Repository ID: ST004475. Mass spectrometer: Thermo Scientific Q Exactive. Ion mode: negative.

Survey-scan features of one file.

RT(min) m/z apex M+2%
9.21 140.963 2.0e5 -
9.21 76.970 6.6e4 -
9.21 83.001 4.4e4 -
9.22 179.038 1.7e5 -
9.22 95.980 5.2e4 -
9.22 168.043 4.3e4 -
9.22 247.057 4.2e4 -
9.26 154.947 8.8e4 -
9.27 164.021 3.5e4 -
9.28 141.071 1.7e5 -
9.29 505.978 1.8e5 -
9.29 260.976 5.4e4 -
9.29 252.988 5.4e4 -
9.30 173.009 2.4e5 -
9.30 293.997 2.0e5 -
9.30 140.964 1.8e5 -
9.30 337.040 1.3e5 -
9.30 114.019 7.0e4 -
9.30 235.046 5.0e4 -
9.30 298.932 4.9e4 -
9.30 295.993 4.2e4 -
9.30 298.003 4.1e4 -
9.30 166.994 3.7e4 -
9.31 217.016 1.1e5 -
9.31 156.999 8.2e4 -
9.31 336.887 7.0e4 -
9.31 292.020 6.2e4 -
9.31 83.001 3.7e4 -
9.31 322.044 3.7e4 -
9.32 140.963 1.4e5 -
9.32 434.864 5.3e4 -
9.32 161.009 4.4e4 -
9.32 274.872 4.3e4 -
9.33 585.047 2.3e5 -
9.33 269.910 1.7e5 -
9.33 266.900 1.3e5 -
9.33 289.010 1.2e5 -
9.33 152.986 9.1e4 -
9.33 267.952 8.6e4 -
9.33 264.942 8.2e4 -
9.33 186.992 7.2e4 -
9.33 582.037 6.4e4 -
9.33 210.992 6.3e4 -
9.33 532.841 5.0e4 -
9.33 267.962 4.5e4 -
9.33 355.978 4.1e4 -
9.33 378.886 3.6e4 -
9.33 352.890 3.4e4 -
9.34 287.921 1.5e5 -
9.34 285.963 1.4e5 -
9.34 284.911 1.3e5 -
9.34 194.927 6.2e4 -
9.34 264.952 3.7e4 -
9.35 158.916 9.1e4 -
9.35 282.953 8.9e4 -
9.35 118.999 4.4e4 -
9.35 178.922 4.2e4 -
9.35 198.017 4.0e4 -
9.35 209.030 3.7e4 -
9.35 377.012 3.5e4 -
9.36 295.986 1.1e5 -
9.36 219.012 7.3e4 -
9.36 523.998 6.6e4 -
9.36 496.108 4.0e4 -
9.36 196.806 3.4e4 -
9.36 384.998 3.2e4 -
9.36 373.988 3.2e4 -
9.36 285.972 2.1e5 -
9.36 282.962 1.8e5 -
9.36 338.066 8.6e4 -
9.36 186.965 8.1e4 -
9.36 458.853 5.4e4 -
9.36 212.978 3.9e4 -
9.36 225.004 3.4e4 -
9.37 174.988 1.1e5 -
9.37 139.980 6.3e4 -
9.37 383.949 5.5e4 -
9.37 294.871 5.4e4 -
9.38 159.965 3.0e5 -
9.38 87.009 2.3e5 -
9.38 410.563 9.8e4 -
9.38 190.934 8.6e4 -
9.38 186.992 8.1e4 -
9.38 232.902 5.6e4 -
9.38 706.812 5.3e4 -
9.38 288.997 5.0e4 -
9.38 305.068 4.4e4 -
9.38 163.025 4.1e4 -
9.38 299.992 3.2e4 -
9.39 488.877 3.4e5 -
9.39 220.943 5.3e4 -
9.39 290.948 4.0e4 -
9.40 73.029 3.6e5 -
9.40 293.958 6.2e4 -
9.40 380.939 5.6e4 -
9.40 300.909 5.1e4 -
9.40 397.890 4.9e4 -
9.40 392.904 4.4e4 -
9.40 134.865 4.3e4 -
9.40 546.930 3.7e4 -
